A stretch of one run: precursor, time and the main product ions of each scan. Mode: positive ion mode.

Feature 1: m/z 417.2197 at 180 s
strong (>30%): 133.0853 217.1085 261.1306 305.1572 349.1808
medium (5-30%): 129.0537 153.0542 173.0782 177.1149 392.2017

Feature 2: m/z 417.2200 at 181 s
strong (>30%): 109.0285 153.0549 173.0795 217.1077 261.1315 305.1528 347.1745 349.1858
medium (5-30%): 89.0624 133.0830

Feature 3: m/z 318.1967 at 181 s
strong (>30%): 89.0600 133.0849 177.1135
medium (5-30%): 134.0887 155.0977 231.0713 240.0842 265.1643 297.0960 315.1051

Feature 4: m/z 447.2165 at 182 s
strong (>30%): 217.1070 261.1294 447.2178
medium (5-30%): 133.0869 173.0824 277.0966 295.1441 305.1554 349.1824 393.2109

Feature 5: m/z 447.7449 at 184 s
strong (>30%): 109.0294 153.0572 173.0798 197.0823 217.1069 261.1313 305.1568 347.1685 393.2116 435.2209

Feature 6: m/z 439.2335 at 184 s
strong (>30%): 173.0779 217.1049 261.1302 262.1347 305.1559 347.1737 349.1817 391.1949 393.2112 435.2201

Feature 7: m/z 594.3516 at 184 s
strong (>30%): 541.3096 594.3498
medium (5-30%): 189.0948 195.1218 235.1021 265.1091 273.1319 347.1671 391.1956 578.2906

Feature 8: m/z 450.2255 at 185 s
strong (>30%): 450.2267
medium (5-30%): 89.0601 133.0871 195.1229 217.1047 239.1462 241.1102 283.1742 327.2032 447.7199

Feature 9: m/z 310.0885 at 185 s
strong (>30%): 97.0275 149.0041 169.0218 175.0724 183.0622 245.0776 245.8744 275.0602 286.0786 292.8930

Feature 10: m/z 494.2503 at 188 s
strong (>30%): 494.2480
medium (5-30%): 217.1071 261.1296 305.1605 329.1603 349.1778 393.2083 491.2418 491.7479 492.2485

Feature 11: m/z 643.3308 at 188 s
strong (>30%): 643.3315
medium (5-30%): 109.0269 278.0614 283.2655 285.1326 392.1940 641.3291 641.8173
weak (<5%): 195.1375 570.6977

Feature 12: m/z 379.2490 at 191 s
strong (>30%): 89.0593 124.0839 135.0983 195.1201 293.1508 329.8835 330.1089 337.8962 359.1741 377.2002

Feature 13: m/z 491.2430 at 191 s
strong (>30%): 217.1025 491.2439
medium (5-30%): 133.0874 261.1310 295.1407 305.1522 329.1653 349.1830 435.2341 467.2426

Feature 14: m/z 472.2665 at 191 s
strong (>30%): 133.0881 160.0587 195.1296 207.0541 233.0732 239.1408 370.1700 414.6945 448.1978 451.2161

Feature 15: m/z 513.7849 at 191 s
strong (>30%): 173.0773 189.0442 217.1124 259.0992 261.1300 300.1325 349.1813 350.1805 393.2204 435.2163

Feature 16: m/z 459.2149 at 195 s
strong (>30%): 425.2197 436.2131 436.7116
medium (5-30%): 233.0706 251.0794 277.0966 414.2005 425.7238 426.2226 437.2141

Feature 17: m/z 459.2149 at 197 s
strong (>30%): 425.2241 436.2144 436.7153
medium (5-30%): 233.0695 240.1115 251.0776 277.0930 414.1999 425.7258 428.2247

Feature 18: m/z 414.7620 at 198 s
strong (>30%): 80.0595 89.0604 133.0853 177.1121 199.1274 233.0749 243.1502 395.9625 406.7465
medium (5-30%): 117.0895

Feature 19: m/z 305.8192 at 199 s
strong (>30%): 305.8206
medium (5-30%): 174.0717 196.0959 207.0572 218.1010 233.0681 240.1123 251.0770 262.1237 277.0934

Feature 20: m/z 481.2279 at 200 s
strong (>30%): 447.2328 458.2269 458.7239
medium (5-30%): 189.0442 207.0535 233.0717 251.0820 277.0930 447.7359 450.2484

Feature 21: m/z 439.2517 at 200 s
strong (>30%): 89.0836 133.1208 177.1592
medium (5-30%): 166.1346 178.1616 188.1530 210.1715 221.1956 283.2504 437.3660

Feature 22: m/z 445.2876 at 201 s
strong (>30%): 87.0622 208.1107 233.1293 274.2598 337.2508 350.2800 358.2443 383.9468 401.0378 439.3631

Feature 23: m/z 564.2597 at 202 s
strong (>30%): 233.1313 469.3688 472.3821 480.3640 480.8659
medium (5-30%): 251.1431 277.1725 469.8699 470.3794 481.3670

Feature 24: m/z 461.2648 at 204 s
strong (>30%): 89.0602 133.0889 177.1133
medium (5-30%): 108.0609 196.1252 202.1045 232.1312 254.1481 393.2173 461.2672

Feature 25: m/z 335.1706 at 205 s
strong (>30%): 333.0634 335.1707
medium (5-30%): 207.0523 218.0964 233.0696 240.1136 251.0790 277.0909
weak (<5%): 262.1230 321.1217

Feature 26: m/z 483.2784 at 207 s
strong (>30%): 89.0598 133.0839 177.1116 221.1386
medium (5-30%): 134.0914 188.1025 269.9483 312.8413 423.8414 460.8521

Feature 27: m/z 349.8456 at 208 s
strong (>30%): 89.0601 133.0868 177.1122 283.1754 349.8461
medium (5-30%): 189.0428 218.1024 221.1374 240.1078 262.1255

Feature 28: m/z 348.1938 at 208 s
strong (>30%): 89.0617 133.0868 233.0684
medium (5-30%): 177.1084 221.1350 266.9577 271.1361 277.0963 283.1753 337.3864

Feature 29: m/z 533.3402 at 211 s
strong (>30%): 133.0857 177.1109 527.3032
medium (5-30%): 89.0583 131.0694 221.1416 397.2436 400.8621 499.0019 525.3300

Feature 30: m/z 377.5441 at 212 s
strong (>30%): 89.0594 133.0859 177.1135
medium (5-30%): 155.0957 189.0418 207.0539 221.1398 233.0706 283.1740 371.2233

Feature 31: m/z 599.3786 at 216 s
strong (>30%): 89.0605 133.0861 177.1135 221.1387 590.8667 593.3441 593.8483 599.3833
medium (5-30%): 254.1433 591.3651

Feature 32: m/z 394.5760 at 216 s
strong (>30%): 89.0601 133.0858 177.1120
medium (5-30%): 124.0847 155.0971 221.1442 239.1506 283.1728 309.1944 327.2030

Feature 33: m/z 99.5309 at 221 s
strong (>30%): 81.0101
medium (5-30%): 92.6706

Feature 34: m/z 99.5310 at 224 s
strong (>30%): 88.0227 99.5289
medium (5-30%): 80.9905

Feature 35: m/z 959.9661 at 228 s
strong (>30%): 959.9642
medium (5-30%): 289.0273 293.0613 408.8242 550.2456 610.2214 619.3042 827.3951 916.3378 927.2617

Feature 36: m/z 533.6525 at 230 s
strong (>30%): 89.0594 133.0863 177.1118 221.1365
medium (5-30%): 131.0700 178.1158 199.1242 232.1305 283.1801 327.2048

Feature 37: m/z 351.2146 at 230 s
strong (>30%): 351.2142
medium (5-30%): 208.0589 263.0777 274.9299 291.8622 299.8944 307.1091 308.9037 309.9282 331.2048

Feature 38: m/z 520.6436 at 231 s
strong (>30%): 89.0603 133.0877 134.0895 177.1127 221.1342 507.4982 507.9964
medium (5-30%): 327.2017 425.1442 498.9973

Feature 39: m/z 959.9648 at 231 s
strong (>30%): 959.9636
medium (5-30%): 83.0415 273.1957 494.8065 545.2886 671.3105 701.7710 752.1598 825.1495 958.0340

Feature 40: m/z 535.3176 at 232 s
strong (>30%): 87.0464 89.0597 133.0864 177.1111
medium (5-30%): 155.1028 195.1215 411.8509 448.2807 515.0394 522.7513

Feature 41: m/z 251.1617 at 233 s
strong (>30%): 251.1586
medium (5-30%): 106.0721 199.9345 216.9436 232.8901 234.9494 246.9732
weak (<5%): 183.0287 233.9684 234.0293

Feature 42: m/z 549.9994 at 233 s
strong (>30%): 80.0568 133.0854 177.1125
medium (5-30%): 89.0582 124.0729 180.0745 221.1356 244.1306 260.0878 376.9673

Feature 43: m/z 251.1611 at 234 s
strong (>30%): 251.1617
medium (5-30%): 195.0004 234.9510
weak (<5%): 97.0996 105.0732 178.0466 211.9562 216.9422 229.9150 232.9592

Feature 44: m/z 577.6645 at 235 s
strong (>30%): 89.0589 133.0854
medium (5-30%): 117.0901 148.1187 175.0961 177.1098 221.1495 283.1775 328.1392 534.6041

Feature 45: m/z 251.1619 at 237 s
strong (>30%): 234.9521 251.1595
medium (5-30%): 95.0483 133.9749 198.9298 200.0974 204.9231 209.0352 235.0013 243.0072

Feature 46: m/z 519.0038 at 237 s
strong (>30%): 133.0856 199.1245 221.1308 386.9944 392.2015 507.4978 519.0089
medium (5-30%): 278.9272 477.8946 498.5009

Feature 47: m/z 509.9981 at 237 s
strong (>30%): 95.0100 133.0884 297.9357 404.4829 455.3133 462.5452 487.7412 491.8355 507.5027 508.4911

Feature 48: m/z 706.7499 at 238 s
strong (>30%): 133.0849 177.1136
medium (5-30%): 107.0721 159.1012 161.0551 221.1383 253.0837 274.0928 337.1723 697.4175

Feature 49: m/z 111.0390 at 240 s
strong (>30%): 74.9771 88.0238 99.0135
medium (5-30%): 79.0179 97.0276

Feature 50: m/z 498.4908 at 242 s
strong (>30%): 133.0870 177.1123 233.0684 453.2399
medium (5-30%): 131.0670 189.0467 212.0205 261.1094 321.1247 454.9316

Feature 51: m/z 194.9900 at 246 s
strong (>30%): 131.0000 135.0465 158.9721 159.0514 176.9800 177.1177 177.9730

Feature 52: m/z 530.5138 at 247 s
strong (>30%): 89.0583 133.0859 177.1129
medium (5-30%): 221.1354 233.0729 239.1533 265.1660 283.1738 337.1633 507.4960

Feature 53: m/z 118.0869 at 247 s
strong (>30%): 118.0855
medium (5-30%): 100.0235

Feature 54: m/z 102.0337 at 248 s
strong (>30%): 79.0185 88.0231 97.0316
medium (5-30%): 88.9460

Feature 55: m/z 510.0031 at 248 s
strong (>30%): 147.1033 498.9934 507.4965
medium (5-30%): 95.0102 117.0909 175.9839 434.9045 498.5116 507.2505 507.5452

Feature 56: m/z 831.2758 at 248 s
strong (>30%): 175.0360 292.1040 421.1237 453.1852 524.5530 526.6607 606.0961 698.8596 756.8636 831.2816

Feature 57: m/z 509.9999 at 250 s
strong (>30%): 189.0446 233.0733 279.8100 333.1807 338.8879 387.1957 422.3551 482.7711 507.5035 507.8068

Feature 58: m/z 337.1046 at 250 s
strong (>30%): 337.1054
medium (5-30%): 83.0853 109.0657 216.9071 252.8652 255.8734 274.8494 326.1537 335.2191 335.2418

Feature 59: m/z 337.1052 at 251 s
strong (>30%): 335.2234 337.1043
medium (5-30%): 145.0240 163.1095 266.8548 269.9205 269.9628 288.2786 312.0040 335.1832

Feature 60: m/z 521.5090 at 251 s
strong (>30%): 177.1144 424.1239 498.4852 507.4892 509.7830 519.3259
medium (5-30%): 149.0302 211.0920 396.8502 480.9877

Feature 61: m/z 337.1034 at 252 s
strong (>30%): 337.1028
medium (5-30%): 87.0448 123.0446 139.0538 221.9071 244.8837 263.0757 306.9545 325.9384 335.1848

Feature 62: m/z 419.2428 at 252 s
strong (>30%): 147.1025 419.2418
medium (5-30%): 103.0813 215.8798 252.0733 277.1743 324.3661 333.0617 339.9009 361.0275

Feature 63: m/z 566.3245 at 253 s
strong (>30%): 89.0593 103.0774 133.0845 147.1003 180.1078 564.1298
medium (5-30%): 391.2089 415.0641 432.0524 489.3777

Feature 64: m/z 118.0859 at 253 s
strong (>30%): 118.0848
medium (5-30%): 99.0041 102.9695

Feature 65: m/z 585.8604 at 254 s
strong (>30%): 133.0836 202.1032 284.1753 333.3494 342.8181 431.0780 471.2762 533.4410 556.7725 566.8337

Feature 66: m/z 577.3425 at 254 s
strong (>30%): 118.0922 125.0963 145.0853 177.1084 191.1276 293.1392 411.3896 426.7438 484.1902 495.7496

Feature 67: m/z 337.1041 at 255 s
strong (>30%): 337.1057
medium (5-30%): 161.0918 175.1442 197.1225 203.1460 239.0847 242.1835 256.1112 320.9023 327.9207

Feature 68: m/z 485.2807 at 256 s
strong (>30%): 103.0752 485.2825
medium (5-30%): 113.0586 189.1208 308.3810 385.3919 418.8157 444.2831 472.0109 483.2789

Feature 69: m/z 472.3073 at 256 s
strong (>30%): 103.0766 117.0905 140.0949 147.1021 177.1164 252.1069 298.2026 301.9191 421.2373
medium (5-30%): 87.0441

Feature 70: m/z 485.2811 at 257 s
strong (>30%): 103.0708 117.0947 133.0851 147.1124 482.8125 483.2964 485.2863
medium (5-30%): 175.1491 407.1642 464.8821

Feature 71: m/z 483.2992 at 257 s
strong (>30%): 103.0763 117.0960 410.8414 464.8734
medium (5-30%): 147.1071 148.1037 177.1127 381.6906 387.7346 430.8438

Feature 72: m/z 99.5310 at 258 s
strong (>30%): 87.0029 88.0230 96.9571
medium (5-30%): 97.0255
weak (<5%): 90.0226

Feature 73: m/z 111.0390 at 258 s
strong (>30%): 87.0029 88.0039 88.0234 97.0288

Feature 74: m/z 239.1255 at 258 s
strong (>30%): 239.1242
medium (5-30%): 167.9942 177.1163 195.1179 200.9446 220.9443 221.9297 230.9367

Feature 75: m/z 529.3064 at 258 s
strong (>30%): 529.3086
medium (5-30%): 103.0755 117.0940 147.1016 381.8452 447.2566 459.1009 526.2974 526.8306 527.3354

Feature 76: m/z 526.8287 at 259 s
strong (>30%): 89.0573 103.0747 147.1018 191.1254
medium (5-30%): 87.0465 124.0814 174.0718 177.1156 179.1345 526.8223

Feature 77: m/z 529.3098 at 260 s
strong (>30%): 103.0737 117.0929 147.0995 529.3096
medium (5-30%): 133.0850 177.1158 228.1410 373.2217 498.4879 526.8211

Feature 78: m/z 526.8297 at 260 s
strong (>30%): 89.0608 103.0763 133.0888 147.1053 249.1712 306.1497
medium (5-30%): 117.0887 319.9320 418.8263 434.9648

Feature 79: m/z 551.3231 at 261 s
strong (>30%): 103.0750 551.3181
medium (5-30%): 89.0604 117.0961 133.0835 146.0877 202.1214 243.1394 548.8436 549.2934

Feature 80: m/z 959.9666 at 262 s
strong (>30%): 959.9684
medium (5-30%): 623.2005 658.4988 702.7147 720.6651 738.0129 767.9308 845.9868 894.9276 956.5397

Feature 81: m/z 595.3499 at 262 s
strong (>30%): 103.0759 595.3466
medium (5-30%): 89.0571 133.0865 147.1008 177.1076 199.0928 592.3415 592.8587 593.3186

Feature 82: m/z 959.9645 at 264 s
strong (>30%): 959.9673
medium (5-30%): 190.1030 257.1477 337.1011 345.1335 366.0997 474.0864 707.7327 709.1780 895.9823

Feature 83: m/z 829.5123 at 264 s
strong (>30%): 829.5099
medium (5-30%): 167.0722 358.1232 473.7561 737.2175 743.3476 825.5585 825.9688 826.5540 827.9594

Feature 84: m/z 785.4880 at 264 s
strong (>30%): 785.4879
medium (5-30%): 113.0565 176.0861 430.0798 474.1248 520.1028 553.9470 574.2913 587.1826 609.3483

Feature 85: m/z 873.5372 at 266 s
strong (>30%): 873.5412
medium (5-30%): 131.0496 265.1580 407.4818 428.8315 497.1761 869.5789 869.6341 871.5373
weak (<5%): 683.0150

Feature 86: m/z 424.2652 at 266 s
strong (>30%): 103.0752 109.0629 117.0932 117.1342 133.0882 158.0944 162.1046 298.0493 325.2105 363.4393

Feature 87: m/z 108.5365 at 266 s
strong (>30%): 90.9532 98.5125 99.5287
medium (5-30%): 88.0219

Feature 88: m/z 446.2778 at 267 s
strong (>30%): 103.0762 117.0907 147.1040 285.1461
medium (5-30%): 176.0493 203.1038 249.1809 396.7681 401.2313 436.4925

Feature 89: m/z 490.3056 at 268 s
strong (>30%): 103.0753 104.0791 117.0908 133.0887 147.1020 177.1124 359.1980
medium (5-30%): 268.1572 388.9023 465.2753

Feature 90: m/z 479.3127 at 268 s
strong (>30%): 103.0763 117.0877 133.0880 147.1022 184.1193 253.1734
medium (5-30%): 140.0948 147.0457 186.9212 363.8618

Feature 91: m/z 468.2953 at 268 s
strong (>30%): 103.1086 117.0941 133.0893 139.0722 147.1032 177.1110 211.1658 281.9189 283.1736 322.0695

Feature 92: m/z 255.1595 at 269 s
strong (>30%): 195.1381 255.1603
medium (5-30%): 135.0768 137.0964 191.1397 193.1839 195.1029 230.9288 233.0705 237.1420

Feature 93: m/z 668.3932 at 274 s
strong (>30%): 668.3997
medium (5-30%): 103.0748 133.0860 147.1008 177.1097 223.1521 665.3954 665.9134 666.4159
weak (<5%): 191.1287

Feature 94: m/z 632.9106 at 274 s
strong (>30%): 103.0762 117.0914 133.0854 147.1010 161.1204 631.3846
medium (5-30%): 195.1087 309.1908 509.3034 518.2258

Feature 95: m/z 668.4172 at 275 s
strong (>30%): 89.0594 103.0756 175.0963 177.1128 665.3520 666.4135
medium (5-30%): 133.0893 147.1014 266.1903 659.9724

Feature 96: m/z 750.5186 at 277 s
strong (>30%): 750.5191
medium (5-30%): 161.0610 271.1625 369.3589 417.7292 473.7578 629.6089 728.7476 729.4274 748.4299

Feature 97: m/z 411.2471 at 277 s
strong (>30%): 209.1015 411.2465
medium (5-30%): 111.0825 267.1894 283.8741 335.1256 387.2068 389.8593 390.4138 409.2365

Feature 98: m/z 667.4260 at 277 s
strong (>30%): 667.4223
medium (5-30%): 103.0760 117.0920 307.1743 331.1801 519.9340 569.2183 628.4866 662.7314 665.9209

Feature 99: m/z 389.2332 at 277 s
strong (>30%): 85.1040 177.0572 237.0071 241.0698 243.2033 309.9042 352.8720 365.9295 387.2307 389.2314

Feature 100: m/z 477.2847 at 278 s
strong (>30%): 477.2849
medium (5-30%): 89.0557 103.0736 117.0924 133.0860 231.1360 431.2582 474.2810 474.7823 475.3114

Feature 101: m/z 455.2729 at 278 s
strong (>30%): 103.0756 455.2721
medium (5-30%): 117.0895 147.0982 177.1111 180.1056 209.1276 377.2053 436.7204 452.7713

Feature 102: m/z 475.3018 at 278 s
strong (>30%): 89.0590 103.0752 117.0907 147.1041 333.1996 475.3050
medium (5-30%): 202.1174 224.1345 231.1271 359.2103

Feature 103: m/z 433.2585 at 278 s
strong (>30%): 433.2610
medium (5-30%): 117.0925 183.0802 191.1306 309.1652 310.8577 366.2895 392.9231 415.7782 431.2443

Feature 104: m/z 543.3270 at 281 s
strong (>30%): 543.3245
medium (5-30%): 103.0742 117.0897 147.1001 191.1282 285.1660 540.3113 540.8395 541.3449
weak (<5%): 177.1073

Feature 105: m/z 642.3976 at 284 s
strong (>30%): 103.0753 117.0926 133.0843 147.1004 161.1189
medium (5-30%): 104.0774 177.1081 191.1307 235.1508 639.8686

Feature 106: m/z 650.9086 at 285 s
strong (>30%): 103.0739 117.0914 177.1120 224.1355 443.8251 513.0210 513.4742 631.6740 648.4291 650.9134

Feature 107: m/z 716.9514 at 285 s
strong (>30%): 103.0751 117.0909 129.0694 133.0932 145.0463 185.0067 221.1423 502.5310 684.4236 714.9830

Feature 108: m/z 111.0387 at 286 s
strong (>30%): 88.0227 100.0309
medium (5-30%): 74.9303 79.0207 90.9345 97.0246 99.0162 108.0195 109.0359

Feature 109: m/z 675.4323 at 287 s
strong (>30%): 91.0723 221.1282 261.1671 293.8672 525.7770 559.3207 569.3549 584.2904 672.9212 673.4431

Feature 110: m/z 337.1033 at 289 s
strong (>30%): 337.1006
medium (5-30%): 185.0635 188.9196 211.1316 236.8666 278.0712 335.2166 335.2740
weak (<5%): 237.1539 320.8052

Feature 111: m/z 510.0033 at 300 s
strong (>30%): 103.0745 117.0904 133.0837 147.1042 177.1119 191.1279 257.1408 268.1655 507.5035
medium (5-30%): 487.1429

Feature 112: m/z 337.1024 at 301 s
strong (>30%): 337.1071
medium (5-30%): 136.0750 137.0963 149.0984 167.1037 233.0865 277.8710 310.9079 329.8863 335.2201

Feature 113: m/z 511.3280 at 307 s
strong (>30%): 103.0747 117.0907 133.0869 147.1024 177.1119 507.4898
medium (5-30%): 131.1052 161.1158 187.1109 205.1443

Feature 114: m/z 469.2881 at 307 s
strong (>30%): 469.2887
medium (5-30%): 103.0744 117.0952 127.1051 132.1129 171.1048 215.2528 400.8529 459.2972 467.3117

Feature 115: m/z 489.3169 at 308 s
strong (>30%): 87.0792 103.0766 117.0899 161.1165 180.1049
medium (5-30%): 131.1101 133.0867 145.0850 191.1247 279.1786

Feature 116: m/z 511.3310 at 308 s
strong (>30%): 89.0636 103.0752 104.0759 117.0916 147.1018 209.1255 418.8191 480.4611 507.4895 511.3330

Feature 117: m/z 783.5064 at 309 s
strong (>30%): 783.5070
weak (<5%): 117.0929 124.0846 133.0849 177.1178 203.1323 265.1725 333.8374 507.3455 717.2915

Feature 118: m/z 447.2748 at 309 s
strong (>30%): 447.2739
medium (5-30%): 99.0801 103.0753 131.1030 335.1756 358.7169 361.8322 444.2676 444.7971 445.2621

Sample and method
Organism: Homo sapiens
MS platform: maXis
Material: facial skin swab
Method: C18 reverse phase, ESI positive, maXis
Extract: ethanol-water 1:1
Clinical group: healthy
Data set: Shiseido skin samples
Tags: skin, beauty products
